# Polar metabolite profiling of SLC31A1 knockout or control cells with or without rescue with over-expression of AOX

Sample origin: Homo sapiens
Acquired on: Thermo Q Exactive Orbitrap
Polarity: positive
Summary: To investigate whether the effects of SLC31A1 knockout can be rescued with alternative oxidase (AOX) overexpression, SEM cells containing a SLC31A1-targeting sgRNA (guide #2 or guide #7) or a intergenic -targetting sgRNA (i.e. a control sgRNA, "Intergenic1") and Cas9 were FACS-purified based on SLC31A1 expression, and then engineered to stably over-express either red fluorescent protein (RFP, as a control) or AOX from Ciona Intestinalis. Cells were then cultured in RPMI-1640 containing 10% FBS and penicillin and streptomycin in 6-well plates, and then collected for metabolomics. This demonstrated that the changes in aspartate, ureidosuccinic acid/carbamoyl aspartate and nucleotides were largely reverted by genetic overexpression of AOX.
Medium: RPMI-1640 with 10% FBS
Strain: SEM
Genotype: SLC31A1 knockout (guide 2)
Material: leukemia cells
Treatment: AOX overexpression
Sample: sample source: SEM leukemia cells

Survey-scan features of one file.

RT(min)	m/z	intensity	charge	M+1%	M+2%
0.87	182.190	8.9e4	-	-	-
1.07	85.076	4.1e4	-	-	-
1.46	766.555	2.5e5	-	-	-
1.46	884.537	1.2e5	-	-	-
1.49	885.541	1.5e5	1	82	-
1.49	339.288	1.1e5	-	-	-
1.49	385.273	1.1e5	-	-	-
1.51	814.556	3.2e5	1	51	-
1.51	577.517	1.8e5	1	39	-
1.51	869.365	1.8e5	1	60	-
1.51	909.542	1.7e5	1	50	-
1.51	603.534	1.6e5	1	39	-
1.51	605.550	1.6e5	-	-	-
1.51	930.603	1.3e5	-	-	-
1.51	336.326	1.2e5	-	-	-
1.51	100.509	1.1e5	-	-	-
1.51	863.556	8.5e4	-	-	-
1.51	810.522	7.6e4	-	-	-
1.51	928.588	6.6e4	-	-	-
1.51	100.621	5.8e4	-	-	-
1.51	862.550	5.4e4	-	-	-
1.54	674.280	3.7e5	1	27	-
1.54	918.368	3.4e5	1	74	-
1.54	880.583	2.9e5	1	55	-
1.54	882.598	2.5e5	1	48	-
1.54	520.509	1.9e5	-	-	-
1.54	625.515	1.9e5	1	49	-
1.54	901.340	1.8e5	1	48	-
1.54	774.534	1.8e5	-	-	-
1.54	695.352	1.7e5	-	-	-
1.54	691.308	1.7e5	-	-	-
1.54	721.502	1.6e5	-	-	-
1.54	610.180	1.5e5	1	60	-
1.54	876.553	1.4e5	1	63	-
1.54	637.301	1.4e5	-	-	-
1.54	676.296	1.3e5	-	-	-
1.54	932.620	1.3e5	-	-	-
1.54	672.269	1.3e5	-	-	-
1.54	85.393	1.3e5	-	-	-
1.54	658.288	1.2e5	-	-	-
